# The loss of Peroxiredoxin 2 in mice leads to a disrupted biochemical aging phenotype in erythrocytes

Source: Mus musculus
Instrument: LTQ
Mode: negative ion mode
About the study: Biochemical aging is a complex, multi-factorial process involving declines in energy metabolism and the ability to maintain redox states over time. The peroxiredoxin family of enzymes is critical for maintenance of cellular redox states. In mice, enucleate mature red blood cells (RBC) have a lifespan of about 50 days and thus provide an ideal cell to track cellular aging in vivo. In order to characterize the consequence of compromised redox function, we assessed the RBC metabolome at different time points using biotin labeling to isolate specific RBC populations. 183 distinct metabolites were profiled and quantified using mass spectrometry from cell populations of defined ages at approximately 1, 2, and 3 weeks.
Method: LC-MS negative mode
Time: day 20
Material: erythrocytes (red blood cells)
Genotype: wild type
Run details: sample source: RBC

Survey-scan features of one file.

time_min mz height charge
0.55 265.0 4.5e5 1
0.55 530.8 4.8e4 1
0.55 339.0 8.9e4 1
0.55 132.1 8.3e4 -
0.57 450.8 2.9e4 -
0.57 370.9 2.0e4 -
0.58 185.0 1.5e5 1
0.58 167.0 3.6e4 -
0.59 362.8 4.0e4 -
0.59 283.0 3.3e4 -
0.60 380.7 2.6e4 -
0.61 195.0 3.9e5 -
0.61 143.0 2.0e5 1
0.61 292.9 2.0e5 -
0.61 488.5 1.2e5 -
0.61 169.0 9.2e4 1
0.61 364.7 4.6e4 -
0.61 284.9 2.4e4 1
0.61 259.1 2.4e4 1
0.61 560.4 2.3e4 1
0.61 130.1 2.2e4 -
0.61 684.3 2.0e4 1
0.61 326.9 2.0e4 -
0.61 454.7 2.0e4 -
0.61 390.7 1.9e5 -
0.61 229.1 3.7e4 -
0.61 506.1 2.2e4 1
0.61 424.7 2.1e4 1
0.61 382.8 2.0e4 -
0.63 708.8 8.4e4 1
0.63 806.6 2.1e4 1
0.64 611.1 1.1e5 1
0.64 207.0 4.1e4 -
0.64 146.1 2.3e4 -
0.64 133.0 3.1e5 1
0.65 302.9 3.8e4 -
0.65 514.7 3.5e4 -
0.65 195.8 8.2e4 1
0.65 462.4 7.6e4 1
0.65 193.8 6.6e4 -
0.65 460.4 4.3e4 -
0.65 197.8 4.2e4 -
0.65 464.6 3.7e4 -
0.65 517.1 3.7e4 -
0.65 329.1 3.1e4 -
0.65 512.8 2.7e4 -
0.65 141.0 2.7e4 -
0.65 461.5 2.3e4 -
0.65 182.0 2.0e4 -
0.65 355.6 1.9e4 -
0.66 515.4 3.8e4 -
0.66 513.4 3.2e4 -
0.66 330.1 2.0e4 -
0.67 99.2 1.6e5 1
0.67 214.9 8.3e4 -
0.67 396.6 7.3e4 -
0.67 200.9 3.7e4 -
0.67 198.9 3.5e4 -
0.67 154.9 2.8e4 -
0.67 176.9 2.8e4 -
0.67 111.1 2.3e4 -
0.67 193.0 2.0e4 -
0.68 119.0 1.6e5 -
0.68 212.9 8.8e4 -
0.68 121.1 6.6e4 -
0.68 633.3 6.1e4 -
0.68 202.9 6.0e4 -
0.68 610.7 5.1e4 -
0.68 418.5 4.9e4 1
0.68 219.0 4.7e4 -
0.68 414.7 3.5e4 -
0.68 446.5 3.4e4 -
0.68 576.5 3.3e4 -
0.68 426.7 3.1e4 1
0.68 649.0 3.0e4 -
0.68 137.1 2.7e4 -
0.68 252.7 2.5e4 -
0.68 530.4 2.5e4 -
0.68 205.0 2.3e4 -
0.68 579.5 2.3e4 -
0.68 701.5 2.2e4 -
0.68 508.5 2.1e4 -
0.68 526.7 2.1e4 -
0.68 680.4 2.1e4 -
0.68 498.4 2.1e4 -
0.68 682.5 1.9e4 -
0.68 396.0 1.8e4 -
0.68 268.8 1.8e4 -
0.68 406.8 1.8e4 -
0.68 242.9 1.7e4 -
0.68 228.8 2.3e5 -
0.68 305.1 1.3e5 -
0.68 328.6 1.0e5 -
0.68 129.1 9.5e4 1
0.68 250.8 8.1e4 -
0.68 266.8 7.6e4 -
0.68 125.1 7.6e4 -
0.68 434.6 7.3e4 1
0.68 634.3 6.2e4 1
0.68 472.4 6.0e4 1
0.68 450.6 5.7e4 1
0.68 456.7 5.3e4 1
0.68 334.6 5.2e4 -
0.68 260.8 5.0e4 -
0.68 356.7 4.5e4 -
0.68 556.4 4.2e4 -
0.68 655.4 4.2e4 1
0.68 488.7 4.1e4 1
0.68 550.4 4.1e4 1
0.68 540.5 4.0e4 -
0.68 532.7 4.0e4 1
0.68 534.4 3.9e4 1
0.68 466.4 3.8e4 -
0.68 312.7 3.7e4 -
0.68 617.5 3.7e4 -
0.68 676.8 3.5e4 -
0.68 440.6 3.2e4 -
0.68 500.8 3.1e4 -
0.68 572.5 3.1e4 1
0.68 499.8 3.1e4 -
0.68 638.2 3.0e4 -
0.68 412.8 3.0e4 -
0.68 630.6 3.0e4 -
0.68 482.6 2.9e4 1
0.68 603.4 2.8e4 -
0.68 614.2 2.8e4 -
0.68 388.7 2.8e4 -
0.68 416.9 2.8e4 -
0.68 604.4 2.8e4 1
0.68 490.6 2.8e4 -
0.68 403.8 2.7e4 -
0.68 476.7 2.7e4 -
0.68 608.5 2.7e4 -
0.68 127.1 2.7e4 -
0.68 484.6 2.7e4 -
0.68 458.7 2.7e4 -
0.68 522.7 2.7e4 -
0.68 615.3 2.7e4 -
0.68 450.0 2.6e4 -
0.68 628.4 2.6e4 -
0.68 433.8 2.6e4 -
0.68 588.2 2.6e4 -
0.68 607.4 2.6e4 -
0.68 613.2 2.6e4 -
0.68 485.7 2.6e4 -
0.68 492.8 2.6e4 -
0.68 592.7 2.6e4 -
0.68 672.1 2.6e4 -
0.68 666.2 2.5e4 1
0.68 428.7 2.5e4 -
0.68 668.4 2.5e4 -
0.68 528.2 2.4e4 -
0.68 650.2 2.4e4 -
0.68 444.8 2.4e4 -
0.68 404.6 2.4e4 -
0.68 618.4 2.4e4 -
0.68 644.3 2.4e4 -
0.68 639.5 2.4e4 -
0.68 439.7 2.3e4 -
0.68 565.8 2.3e4 -
0.68 474.5 2.3e4 -
0.68 478.6 2.2e4 -
0.68 411.9 2.2e4 -
0.68 582.4 2.2e4 -
0.68 652.3 2.2e4 -
0.68 382.6 2.2e4 -
0.68 504.5 2.2e4 -
0.68 487.7 2.2e4 -
0.68 626.3 2.2e4 -
0.68 480.4 2.2e4 -
0.68 519.5 2.1e4 -
0.68 282.7 2.1e4 -
0.68 505.7 2.1e4 -
0.68 241.0 2.1e4 -
0.68 574.5 2.1e4 -
0.68 430.7 2.1e4 -
0.68 895.9 2.1e4 -
0.68 646.3 2.1e4 -
0.68 384.6 2.0e4 -
0.68 658.4 2.0e4 -
0.68 408.8 2.0e4 -
0.68 673.1 2.0e4 -
0.68 580.6 2.0e4 -
0.68 288.9 2.0e4 -
0.68 584.6 2.0e4 -
0.68 392.8 1.9e4 -
0.68 340.8 1.9e4 -
0.68 714.8 1.9e4 -
0.68 645.4 1.9e4 -
0.68 521.7 1.9e4 -
0.68 569.9 1.9e4 -
0.68 802.1 1.8e4 -
0.68 256.9 1.8e4 -
0.68 515.9 1.8e4 -
0.68 564.7 1.8e4 -
0.68 595.6 1.8e4 -
0.68 552.2 1.8e4 -
0.68 690.3 1.8e4 -
0.68 622.5 1.8e4 -
0.68 731.8 1.8e4 -
